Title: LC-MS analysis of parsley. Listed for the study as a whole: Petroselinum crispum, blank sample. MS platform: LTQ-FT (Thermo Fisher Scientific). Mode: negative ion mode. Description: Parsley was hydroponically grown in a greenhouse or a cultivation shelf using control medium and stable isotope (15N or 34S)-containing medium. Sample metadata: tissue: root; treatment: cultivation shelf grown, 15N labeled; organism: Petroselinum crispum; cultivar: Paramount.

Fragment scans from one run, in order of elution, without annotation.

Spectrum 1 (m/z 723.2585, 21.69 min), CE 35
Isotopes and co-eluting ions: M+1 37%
383.223; 1.000 | 705.490; 0.748 | 593.554; 0.329 | 704.401; 0.315 | 413.168; 0.277 | 446.933; 0.248 | 563.168; 0.226 | 680.974; 0.185 | 554.361; 0.150 | 525.103; 0.117 | 594.465; 0.113 | 385.462; 0.081

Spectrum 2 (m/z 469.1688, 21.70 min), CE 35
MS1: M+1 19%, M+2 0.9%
341.254; 1.000 | 424.992; 0.501 | 387.149; 0.189 | 339.254; 0.122 | 340.184; 0.072 | 385.322; 0.053 | 453.058; 0.048 | 292.906; 0.038 | 251.122; 0.026

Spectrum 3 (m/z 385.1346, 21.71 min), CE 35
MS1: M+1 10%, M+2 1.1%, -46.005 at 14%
341.171; 1.000 | 340.288; 0.454 | 339.308; 0.094

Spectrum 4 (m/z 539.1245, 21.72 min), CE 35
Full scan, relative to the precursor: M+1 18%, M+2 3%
527.071; 1.000 | 394.103; 0.772 | 198.957; 0.385 | 496.269; 0.378 | 332.154; 0.314 | 419.324; 0.310 | 392.212; 0.309 | 468.499; 0.248 | 494.488; 0.242 | 456.391; 0.198 | 522.144; 0.194 | 508.334; 0.166 | 173.977; 0.146 | 410.377; 0.138 | 378.045; 0.119 | 390.250; 0.118 | 199.883; 0.104 | 346.213; 0.067

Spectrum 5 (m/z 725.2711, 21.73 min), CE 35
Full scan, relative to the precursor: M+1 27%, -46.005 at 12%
705.390; 1.000 | 621.669; 0.991 | 383.259; 0.931 | 385.183; 0.679 | 707.392; 0.368 | 459.254; 0.165 | 659.672; 0.139 | 596.637; 0.132 | 442.786; 0.077 | 341.184; 0.064

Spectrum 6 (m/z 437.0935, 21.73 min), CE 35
391.213; 1.000 | 236.966; 0.314 | 392.265; 0.172 | 401.094; 0.165 | 361.127; 0.146 | 339.345; 0.089 | 419.270; 0.083 | 341.106; 0.081 | 285.108; 0.074 | 318.915; 0.055 | 418.262; 0.050 | 129.095; 0.050 | 332.386; 0.045 | 307.365; 0.042 | 393.164; 0.039 | 399.209; 0.031 | 317.164; 0.030 | 351.178; 0.029

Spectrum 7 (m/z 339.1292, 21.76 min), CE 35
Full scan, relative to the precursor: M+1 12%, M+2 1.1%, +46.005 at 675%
207.056; 1.000 | 160.991; 0.073 | 293.175; 0.025 | 100.922; 0.023

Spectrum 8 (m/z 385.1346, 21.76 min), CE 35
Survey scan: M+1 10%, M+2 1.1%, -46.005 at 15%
341.192; 1.000 | 340.267; 0.644 | 339.198; 0.064

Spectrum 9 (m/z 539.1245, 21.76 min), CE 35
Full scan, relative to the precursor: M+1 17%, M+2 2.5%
394.017; 1.000 | 198.980; 0.897 | 496.047; 0.895 | 494.309; 0.498 | 199.929; 0.491 | 338.825; 0.474 | 522.174; 0.343 | 449.902; 0.322 | 432.304; 0.287 | 521.428; 0.270 | 392.288; 0.269 | 454.101; 0.247 | 360.241; 0.226 | 502.315; 0.221 | 440.097; 0.174 | 335.121; 0.173 | 480.174; 0.148 | 154.947; 0.125

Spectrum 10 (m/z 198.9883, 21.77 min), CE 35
154.900; 1.000

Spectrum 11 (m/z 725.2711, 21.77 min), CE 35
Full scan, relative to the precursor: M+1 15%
383.120; 1.000 | 704.901; 0.616 | 705.501; 0.446 | 680.909; 0.364 | 593.195; 0.252 | 450.448; 0.131 | 403.029; 0.128 | 503.149; 0.064 | 236.911; 0.043 | 689.270; 0.031

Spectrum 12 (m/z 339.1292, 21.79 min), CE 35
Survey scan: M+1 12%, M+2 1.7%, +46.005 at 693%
207.042; 1.000 | 160.977; 0.060 | 232.974; 0.022

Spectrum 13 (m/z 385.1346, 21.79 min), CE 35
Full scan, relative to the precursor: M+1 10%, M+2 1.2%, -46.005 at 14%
341.189; 1.000 | 340.287; 0.397 | 339.243; 0.051

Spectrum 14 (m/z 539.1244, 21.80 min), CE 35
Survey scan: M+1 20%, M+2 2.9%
496.126; 1.000 | 494.149; 0.339 | 200.057; 0.304 | 394.292; 0.250 | 305.238; 0.227 | 449.119; 0.222 | 522.178; 0.201 | 199.018; 0.174 | 390.182; 0.156 | 504.362; 0.156 | 508.168; 0.153 | 408.268; 0.112 | 263.052; 0.108 | 333.156; 0.092 | 480.367; 0.084 | 410.395; 0.078 | 464.352; 0.073 | 274.993; 0.071

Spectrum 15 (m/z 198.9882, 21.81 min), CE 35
154.913; 1.000

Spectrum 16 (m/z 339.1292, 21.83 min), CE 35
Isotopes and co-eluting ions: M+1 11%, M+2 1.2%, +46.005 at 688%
207.055; 1.000 | 161.035; 0.089 | 101.005; 0.023 | 293.073; 0.022 | 233.017; 0.021

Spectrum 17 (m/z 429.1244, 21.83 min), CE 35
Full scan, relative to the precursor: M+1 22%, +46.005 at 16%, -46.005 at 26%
383.148; 1.000 | 339.231; 0.687 | 297.018; 0.162 | 340.994; 0.108 | 191.048; 0.088 | 411.250; 0.065 | 340.137; 0.061 | 237.021; 0.049 | 384.042; 0.040 | 393.123; 0.038 | 199.016; 0.035 | 384.812; 0.027

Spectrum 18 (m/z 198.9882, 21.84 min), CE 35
154.931; 1.000

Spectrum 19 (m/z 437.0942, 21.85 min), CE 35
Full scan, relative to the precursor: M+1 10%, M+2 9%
391.255; 1.000 | 419.124; 0.279 | 345.157; 0.271 | 236.920; 0.225 | 343.783; 0.177 | 408.270; 0.138 | 322.948; 0.133 | 374.972; 0.116 | 393.177; 0.095 | 348.972; 0.087 | 254.187; 0.087 | 256.040; 0.079 | 342.892; 0.071 | 392.176; 0.071 | 290.185; 0.070 | 361.185; 0.063 | 305.235; 0.053 | 401.266; 0.050

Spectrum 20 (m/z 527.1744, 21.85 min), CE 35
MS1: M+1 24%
395.894; 1.000 | 483.964; 0.733 | 465.208; 0.624 | 440.159; 0.443 | 509.895; 0.257 | 245.906; 0.230 | 436.409; 0.209 | 186.901; 0.198 | 441.439; 0.154 | 395.007; 0.141 | 469.284; 0.140 | 492.227; 0.113

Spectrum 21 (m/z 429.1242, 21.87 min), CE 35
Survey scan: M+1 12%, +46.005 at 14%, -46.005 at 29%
383.183; 1.000 | 339.198; 0.744 | 341.134; 0.122 | 237.020; 0.083 | 297.048; 0.078 | 385.252; 0.059 | 411.315; 0.040 | 339.901; 0.039 | 191.245; 0.031 | 251.272; 0.025 | 323.106; 0.024

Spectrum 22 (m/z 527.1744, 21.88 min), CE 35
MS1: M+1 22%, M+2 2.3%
245.972; 1.000 | 365.887; 0.715 | 396.109; 0.607 | 483.655; 0.565 | 437.526; 0.364 | 484.467; 0.315 | 364.022; 0.304 | 455.146; 0.248 | 468.212; 0.167 | 482.043; 0.137 | 393.938; 0.118 | 275.803; 0.072 | 492.035; 0.072 | 454.266; 0.067 | 290.984; 0.061 | 472.132; 0.056

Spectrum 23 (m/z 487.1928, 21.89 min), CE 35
146.992; 1.000 | 469.189; 0.220 | 339.252; 0.164 | 440.870; 0.124 | 392.227; 0.071 | 327.286; 0.062 | 395.153; 0.061 | 341.301; 0.059 | 274.047; 0.045 | 383.325; 0.045 | 342.072; 0.039 | 324.907; 0.037 | 343.190; 0.036 | 333.959; 0.036 | 467.324; 0.035 | 355.960; 0.033 | 401.149; 0.026 | 449.272; 0.021

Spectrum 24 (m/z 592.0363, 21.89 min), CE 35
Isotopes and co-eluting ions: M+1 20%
460.117; 1.000 | 504.139; 0.858 | 461.176; 0.720 | 548.188; 0.679 | 392.102; 0.296 | 334.102; 0.257 | 313.031; 0.227 | 342.148; 0.226 | 325.908; 0.221 | 502.163; 0.210 | 253.971; 0.120 | 503.514; 0.102 | 320.038; 0.098 | 290.089; 0.048 | 519.985; 0.047 | 373.016; 0.032 | 360.114; 0.029 | 362.307; 0.024

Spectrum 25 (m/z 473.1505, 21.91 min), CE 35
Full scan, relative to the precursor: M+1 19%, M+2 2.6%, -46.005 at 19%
455.264; 1.000 | 427.116; 0.708 | 453.277; 0.678 | 383.241; 0.519 | 429.109; 0.349 | 341.317; 0.232 | 359.687; 0.214 | 269.127; 0.183 | 133.018; 0.137 | 183.122; 0.071 | 339.155; 0.053 | 313.303; 0.052 | 456.033; 0.050 | 381.168; 0.047 | 389.229; 0.043 | 400.087; 0.033 | 411.169; 0.024 | 401.335; 0.024

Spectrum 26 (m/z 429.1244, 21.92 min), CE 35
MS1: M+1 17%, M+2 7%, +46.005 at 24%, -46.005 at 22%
383.185; 1.000 | 339.171; 0.744 | 341.178; 0.147 | 191.003; 0.090 | 297.086; 0.056 | 340.280; 0.054 | 228.918; 0.046 | 267.158; 0.041 | 337.045; 0.035 | 414.336; 0.028 | 295.167; 0.027 | 385.071; 0.024

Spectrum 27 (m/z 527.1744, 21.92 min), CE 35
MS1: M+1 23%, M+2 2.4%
484.119; 1.000 | 408.249; 0.696 | 396.248; 0.625 | 510.181; 0.327 | 245.977; 0.274 | 373.219; 0.214 | 454.341; 0.175 | 511.617; 0.141 | 348.272; 0.130 | 306.296; 0.121 | 321.814; 0.108 | 436.394; 0.083

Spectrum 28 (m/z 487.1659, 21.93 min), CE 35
147.085; 1.000 | 469.071; 0.625 | 339.169; 0.153 | 396.992; 0.121 | 441.117; 0.114 | 341.419; 0.089 | 471.503; 0.075 | 383.382; 0.058 | 409.305; 0.044 | 392.258; 0.044 | 307.114; 0.037 | 400.888; 0.033

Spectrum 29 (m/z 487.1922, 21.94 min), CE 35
147.081; 1.000 | 339.314; 0.198 | 341.169; 0.168 | 469.190; 0.151 | 441.148; 0.132 | 145.918; 0.091 | 442.270; 0.076 | 467.204; 0.075 | 398.749; 0.052 | 450.711; 0.035 | 383.317; 0.027 | 364.951; 0.027 | 303.341; 0.026 | 477.815; 0.025 | 243.116; 0.025 | 385.129; 0.024 | 375.206; 0.022 | 392.210; 0.022

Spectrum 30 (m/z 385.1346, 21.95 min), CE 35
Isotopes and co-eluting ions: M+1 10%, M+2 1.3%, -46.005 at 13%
341.188; 1.000 | 340.450; 0.165 | 339.208; 0.030
